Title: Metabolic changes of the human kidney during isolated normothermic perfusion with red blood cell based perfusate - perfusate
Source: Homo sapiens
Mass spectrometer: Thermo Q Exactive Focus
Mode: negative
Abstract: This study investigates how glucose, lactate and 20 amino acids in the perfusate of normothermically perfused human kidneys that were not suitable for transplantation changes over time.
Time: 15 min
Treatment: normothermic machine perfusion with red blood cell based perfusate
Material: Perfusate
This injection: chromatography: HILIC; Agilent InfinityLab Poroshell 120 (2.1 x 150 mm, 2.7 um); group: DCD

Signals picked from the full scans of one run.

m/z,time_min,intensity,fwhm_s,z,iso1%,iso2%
437.972,3.70,5.3e4,37,-,-,-
208.845,3.70,4.9e4,33,-,-,-
297.063,3.70,7.0e4,26,-,-,-
238.796,3.70,5.4e4,22,-,-,-
342.025,3.70,4.1e4,10,-,-,-
167.048,3.70,3.1e4,19,-,-,-
134.936,3.71,4.6e4,5,-,-,-
112.083,3.71,3.9e4,6,-,-,-
209.999,3.71,3.6e4,24,-,-,-
231.802,3.73,1.3e5,25,-,-,-
235.800,3.73,6.5e4,22,-,-,-
228.803,3.74,1.3e5,24,-,-,-
157.976,3.76,3.8e4,21,-,-,-
190.856,3.76,3.2e4,22,-,-,-
226.996,3.76,9.5e4,61,-,-,-
260.820,3.76,7.2e4,9,-,-,-
228.993,3.78,3.3e4,68,-,-,-
237.797,3.78,3.2e4,21,-,-,-
233.803,3.79,5.0e4,7,-,-,-
189.113,3.80,4.8e4,31,-,-,-
167.837,3.80,4.5e4,10,-,-,-
146.046,3.80,2.9e5,80,-,-,-
234.802,3.80,1.6e5,23,-,-,-
167.836,3.82,4.6e4,2,-,-,-
134.936,3.82,5.3e4,13,-,-,-
134.854,3.83,4.6e4,5,-,-,-
157.027,3.83,4.1e4,30,-,-,-
205.987,3.83,3.4e4,24,-,-,-
192.034,3.83,4.3e4,35,-,-,-
112.020,3.86,4.6e4,5,-,-,-
118.969,3.87,4.7e4,61,-,-,-
126.031,3.87,6.5e4,37,-,-,-
262.819,3.87,5.5e4,23,-,-,-
262.090,3.87,3.1e4,28,-,-,-
112.083,3.88,5.4e4,13,-,-,-
209.129,3.88,3.6e4,118,-,-,-
263.084,3.90,1.1e5,28,-,-,-
138.890,3.90,1.0e5,94,-,-,-
174.023,3.90,8.2e4,34,-,-,-
177.022,3.90,3.8e4,39,-,-,-
261.822,3.91,1.9e5,24,-,-,-
263.823,3.91,6.1e4,21,-,-,-
265.821,3.91,5.4e4,22,-,-,-
259.820,3.92,1.6e5,23,-,-,-
258.821,3.93,1.5e5,22,-,-,-
255.822,3.93,1.5e5,24,-,-,-
263.817,3.93,1.2e5,22,-,-,-
260.819,3.93,9.6e4,14,-,-,-
232.801,3.93,9.1e4,3,-,-,-
155.865,3.93,5.8e4,48,-,-,-
112.084,3.93,4.2e4,3,-,-,-
144.030,3.93,3.9e4,40,-,-,-
112.019,3.94,5.4e4,16,-,-,-
110.036,3.94,4.6e4,32,-,-,-
113.048,3.94,1.9e5,31,-,-,-
119.986,3.94,4.6e4,44,-,-,-
257.820,3.95,1.6e5,23,-,-,-
232.801,3.95,8.0e4,6,-,-,-
233.803,3.95,3.6e4,7,-,-,-
114.056,3.96,5.4e4,33,-,-,-
172.073,3.98,1.4e5,29,-,-,-
129.019,3.98,4.4e4,57,-,-,-
169.025,3.98,3.2e4,57,-,-,-
112.083,3.99,5.1e4,4,-,-,-
134.937,3.99,4.6e4,4,-,-,-
137.035,4.00,6.7e4,94,-,-,-
157.036,4.00,6.5e4,24,-,-,-
380.013,4.00,1.5e5,50,-,-,-
134.853,4.03,4.7e4,10,-,-,-
158.057,4.04,3.2e4,30,-,-,-
177.905,4.05,6.1e4,53,-,-,-
211.977,4.06,1.4e5,32,-,-,-
179.902,4.07,4.3e4,51,-,-,-
121.944,4.08,1.5e5,58,-,-,-
125.024,4.08,1.5e5,34,-,-,-
174.887,4.08,5.6e4,55,-,-,-
152.035,4.08,3.1e4,76,-,-,-
153.868,4.09,9.0e4,49,-,-,-
105.019,4.11,3.7e4,37,-,-,-
299.080,4.11,3.8e4,39,-,-,-
112.021,4.11,3.1e4,4,-,-,-
181.072,4.12,7.0e4,38,-,-,-
134.854,4.12,3.3e4,3,-,-,-
124.984,4.13,3.4e4,51,-,-,-
216.024,4.16,7.7e4,38,-,-,-
214.022,4.16,4.2e4,52,-,-,-
191.858,4.16,6.7e4,91,-,-,-
282.085,4.16,6.2e4,37,-,-,-
134.853,4.17,3.5e4,17,-,-,-
433.154,4.19,5.7e4,36,-,-,-
407.033,4.19,5.1e4,72,-,-,-
427.114,4.21,4.5e4,20,-,-,-
105.019,4.21,3.7e4,5,-,-,-
432.151,4.21,2.8e5,36,-,-,-
199.038,4.21,2.0e5,75,-,-,-
400.074,4.21,4.4e4,39,-,-,-
134.937,4.23,3.3e4,15,-,-,-
214.027,4.24,2.0e5,46,-,-,-
201.035,4.24,6.7e4,65,-,-,-
105.019,4.25,3.5e4,3,-,-,-
189.861,4.26,8.4e4,94,-,-,-
168.030,4.26,5.5e4,43,-,-,-
85.029,4.26,3.6e4,80,-,-,-
241.046,4.29,7.4e4,23,-,-,-
105.019,4.29,4.0e4,3,-,-,-
332.915,4.31,4.5e4,29,-,-,-
126.905,4.33,3.9e4,263,-,-,-
134.061,4.34,5.4e4,35,-,-,-
304.053,4.35,3.4e4,34,-,-,-
210.088,4.37,1.4e5,274,-,-,-
305.047,4.37,1.0e5,44,-,-,-
331.918,4.37,3.2e4,24,-,-,-
196.903,4.39,4.5e4,57,-,-,-
330.918,4.40,9.6e4,36,-,-,-
316.890,4.40,5.2e4,57,-,-,-
123.056,4.42,2.2e5,85,-,-,-
303.050,4.43,3.0e5,51,-,-,-
99.006,4.48,4.0e4,50,-,-,-
226.057,4.50,4.2e4,41,-,-,-
239.092,4.50,3.2e4,25,-,-,-
96.986,4.52,8.9e4,330,-,-,-
129.019,4.54,3.3e4,83,-,-,-
127.001,4.55,1.3e5,64,-,-,-
85.999,4.55,9.7e4,304,-,-,-
146.028,4.57,1.9e5,40,-,-,-
94.980,4.58,2.6e5,61,-,-,-
330.069,4.62,1.5e5,50,-,-,-
81.046,4.62,6.3e4,111,-,-,-
325.032,4.63,4.4e4,43,-,-,-
140.986,4.66,5.7e4,68,-,-,-
214.047,4.67,3.8e4,62,-,-,-
223.082,4.69,1.9e5,43,-,-,-
201.906,4.69,4.3e4,75,-,-,-
192.911,4.69,5.2e4,72,-,-,-
89.047,4.71,4.2e4,7,-,-,-
163.061,4.72,3.9e4,35,-,-,-
195.906,4.72,1.5e5,79,-,-,-
181.050,4.72,3.2e4,41,-,-,-
133.050,4.73,1.8e5,112,-,-,-
89.046,4.77,4.6e4,4,-,-,-
243.062,4.78,7.6e4,52,-,-,-
89.002,4.78,5.6e4,12,-,-,-
223.020,4.78,3.1e4,49,-,-,-
396.123,4.81,6.8e4,42,-,-,-
89.047,4.85,5.9e4,6,-,-,-
332.084,4.90,6.0e4,53,-,-,-
137.024,4.93,3.6e4,32,-,-,-
89.002,4.96,8.2e4,6,-,-,-
172.958,4.96,4.2e4,50,-,-,-
115.040,5.00,1.2e5,59,-,-,-
197.045,5.02,3.3e4,26,-,-,-
147.066,5.04,1.3e5,61,-,-,-
89.046,5.07,1.4e5,6,-,-,-
357.104,5.07,7.7e4,25,-,-,-
137.072,5.07,4.8e4,254,-,-,-
150.075,5.07,4.1e4,241,-,-,-
216.853,5.08,1.5e5,166,-,-,-
183.934,5.09,5.8e4,70,-,-,-
89.002,5.10,1.4e5,5,-,-,-
162.913,5.10,3.3e4,37,-,-,-
89.047,5.13,1.4e5,2,-,-,-
92.034,5.13,5.0e4,4,-,-,-
105.019,5.16,4.5e4,54,-,-,-
89.001,5.18,2.1e5,4,-,-,-
89.041,5.18,3.4e4,3,-,-,-
89.047,5.21,2.2e5,7,-,-,-
189.040,5.22,6.7e4,86,-,-,-
283.082,5.22,3.8e4,24,-,-,-
89.046,5.22,1.6e5,1,-,-,-
131.061,5.22,4.4e4,229,-,-,-
217.854,5.22,3.9e4,78,-,-,-
89.042,5.25,5.6e4,6,-,-,-
89.006,5.25,4.6e4,6,-,-,-
92.034,5.25,4.4e4,3,-,-,-
89.002,5.25,2.5e5,4,-,-,-
146.025,5.25,6.1e4,265,-,-,-
134.080,5.26,3.8e4,90,-,-,-
89.002,5.27,2.4e5,3,-,-,-
105.019,5.27,3.8e4,4,-,-,-
118.927,5.28,3.7e4,15,-,-,-
89.042,5.28,5.8e4,3,-,-,-
346.944,5.28,3.4e4,24,-,-,-
145.050,5.29,4.8e4,103,-,-,-
241.030,5.29,3.3e4,26,-,-,-
89.047,5.29,2.5e5,4,-,-,-
89.046,5.31,2.7e5,5,-,-,-
89.006,5.32,4.5e4,8,-,-,-
162.957,5.32,3.6e4,46,-,-,-
151.042,5.33,4.2e4,19,-,-,-
92.034,5.33,3.6e4,4,-,-,-
115.921,5.34,9.4e4,74,-,-,-
188.949,5.35,1.9e5,50,-,-,-
125.001,5.35,1.2e5,56,-,-,-
174.040,5.35,6.5e4,51,-,-,-
392.959,5.35,4.2e4,25,-,-,-
191.107,5.35,4.5e4,83,-,-,-
71.014,5.35,4.4e4,16,-,-,-
378.106,5.36,4.0e4,11,-,-,-
89.001,5.37,2.3e5,2,-,-,-
92.034,5.37,3.7e4,2,-,-,-
